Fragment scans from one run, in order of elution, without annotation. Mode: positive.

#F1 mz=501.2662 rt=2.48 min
#m/e,RA
127.084,0.161
129.103,0.159
145.100,0.197
157.133,0.447
178.054,0.142
183.049,0.149
185.091,0.154
185.127,0.555
188.070,0.644
195.069,0.142
196.154,0.171
203.015,0.161
203.102,1.000
206.102,0.144
211.105,0.190
216.136,0.151
230.082,0.250
237.088,0.147
240.129,0.202
241.082,0.594
252.131,0.168
277.970,0.154
283.092,0.255
299.134,0.262
299.171,0.216
300.120,0.267
304.111,0.151
353.158,0.166

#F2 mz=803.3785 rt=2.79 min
#m/e,RA
101.110,0.116
129.101,0.108
171.076,0.102
188.097,0.135
229.151,0.185
230.113,0.209
244.098,0.153
244.128,0.408
245.072,0.106
245.133,0.224
258.145,0.138
331.158,0.116
332.144,0.137
339.162,0.106
379.239,0.108
389.893,0.104
402.241,0.218
441.187,0.108
443.241,0.119
444.244,0.221
472.239,0.581
473.246,0.162
486.214,0.139
540.254,0.133
575.303,0.102
619.272,0.129
801.352,0.106
803.380,1.000

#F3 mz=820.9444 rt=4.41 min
#m/e,RA
148.177,0.124
200.180,0.112
217.099,0.128
230.110,0.180
244.128,1.000
245.128,0.222
254.114,0.121
274.086,0.119
296.118,0.128
357.211,0.156
358.840,0.126
365.221,0.159
376.206,0.121
398.100,0.112
401.985,0.117
452.182,0.200
473.266,0.166
474.287,0.179
476.696,0.119
541.255,0.116
556.334,0.154
620.338,0.130
656.317,0.224
656.352,0.117
733.895,0.117
772.413,0.214
818.441,0.161
819.392,0.210

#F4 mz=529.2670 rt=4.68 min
#m/e,RA
100.073,0.042
123.056,0.040
130.066,0.137
141.867,0.042
181.812,0.042
213.081,0.041
226.199,0.045
227.086,0.045
227.118,0.757
228.119,0.153
229.097,0.045
229.152,0.171
230.125,0.048
255.079,0.049
255.113,1.000
256.116,0.262
259.138,0.045
275.916,0.051
283.109,0.201
284.112,0.079
308.964,0.041
311.057,0.045
316.172,0.040
348.188,0.043
376.222,0.043
386.205,0.069
432.170,0.045
474.265,0.047

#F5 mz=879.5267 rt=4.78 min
#m/e,RA
116.065,0.102
169.141,0.101
200.141,0.215
210.128,0.092
214.124,0.098
228.133,0.184
255.078,0.116
310.204,0.181
316.153,0.105
325.177,0.098
376.221,0.191
407.261,0.166
424.737,0.098
427.258,0.101
473.277,1.000
474.279,0.300
478.293,0.093
495.276,0.096
496.263,0.105
530.257,0.087
572.341,0.193
602.324,0.096
649.516,0.111
736.654,0.111
751.730,0.108
764.443,0.164
764.931,0.122
879.539,0.155

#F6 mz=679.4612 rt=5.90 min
#m/e,RA
100.946,0.148
118.090,0.097
131.009,0.107
179.093,0.117
184.983,0.121
228.997,0.150
233.174,0.156
265.165,0.091
303.979,0.099
325.221,0.091
345.877,0.091
370.005,0.105
404.464,0.105
424.665,0.111
436.188,0.099
437.863,0.107
445.856,0.109
472.296,0.089
498.812,0.117
499.786,0.091
515.313,0.091
517.378,0.121
520.942,0.103
546.963,0.154
582.984,0.095
636.582,0.097
636.888,0.107
679.459,1.000

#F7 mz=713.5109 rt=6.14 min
#m/e,RA
97.061,0.029
143.832,0.041
164.026,0.040
164.987,0.027
199.175,0.026
215.126,0.027
215.844,0.030
237.085,0.027
238.115,0.029
282.278,0.165
283.284,0.071
288.863,0.030
297.289,0.087
299.305,1.000
300.309,0.208
301.311,0.039
313.924,0.032
424.285,0.030
437.193,0.051
438.205,0.033
471.006,0.040
520.816,0.037
556.045,0.032
577.535,0.034
658.038,0.030
678.289,0.034
686.228,0.032
711.415,0.030

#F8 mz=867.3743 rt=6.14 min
#m/e,RA
175.030,0.025
278.149,0.020
322.656,0.029
336.868,0.021
339.808,0.022
374.993,0.031
437.197,0.068
450.096,0.020
453.168,1.000
453.222,0.053
453.907,0.023
454.171,0.333
454.265,0.027
455.169,0.109
455.230,0.027
456.168,0.031
461.772,0.021
472.137,0.021
559.035,0.026
626.995,0.021
735.826,0.020

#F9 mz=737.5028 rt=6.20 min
#m/e,RA
105.066,0.117
111.121,0.129
125.102,0.096
176.035,0.088
191.081,0.083
247.069,0.089
326.168,0.081
355.812,0.096
361.160,0.103
376.179,0.081
404.905,0.088
437.193,0.668
438.194,0.176
439.205,0.107
521.152,0.107
533.720,0.112
550.055,0.095
567.532,0.089
579.945,0.084
596.970,0.103
606.306,0.089
614.010,0.084
643.095,0.096
651.029,0.086
681.087,0.098
704.127,0.093
707.031,0.091
737.502,1.000

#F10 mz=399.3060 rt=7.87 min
#m/e,RA
110.993,0.081
140.063,0.078
170.977,0.153
170.995,0.079
175.027,0.072
214.013,0.091
243.032,0.089
255.097,0.096
269.993,0.102
286.109,0.096
296.285,0.062
311.305,0.049
322.262,0.068
344.211,0.074
355.065,0.098
379.327,0.079
385.352,0.066
399.305,1.000

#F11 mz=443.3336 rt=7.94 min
#m/e,RA
81.069,0.096
95.053,0.127
95.085,0.113
129.100,0.092
132.103,0.103
134.108,0.121
152.054,0.074
152.152,0.088
157.086,0.164
160.035,0.131
161.846,0.121
168.083,0.138
176.062,0.125
233.108,0.234
255.161,0.078
260.922,0.138
264.773,0.078
275.170,0.084
277.142,0.105
283.098,0.092
284.159,0.092
295.168,0.101
299.260,0.090
324.186,0.072
325.967,0.142
385.185,0.103
438.142,0.088
443.335,1.000

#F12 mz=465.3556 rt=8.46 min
#m/e,RA
102.093,0.052
115.032,0.061
130.089,0.095
135.120,0.078
140.952,0.051
149.023,0.063
152.143,0.070
162.132,0.048
181.967,0.049
184.165,0.080
184.988,0.048
218.995,0.100
219.175,0.078
229.274,0.049
247.116,0.067
277.089,0.110
283.265,0.056
311.298,0.200
322.777,0.061
328.319,0.058
353.233,0.166
368.355,0.322
368.395,0.090
369.363,0.058
445.182,0.065
445.270,0.070
450.423,0.048
465.356,1.000

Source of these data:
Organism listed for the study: Homo sapiens
Instrument: maXis
Preparation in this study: Isolates grown on Todd Hewitt agar plates, extracted and analyzed by LC-MS on a maXis qTOF.
This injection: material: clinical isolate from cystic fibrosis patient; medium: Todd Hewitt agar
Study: CF Strains Todd Hewitt Agar
Keywords: Cystic fibrosis, bacterial isolates
Accession: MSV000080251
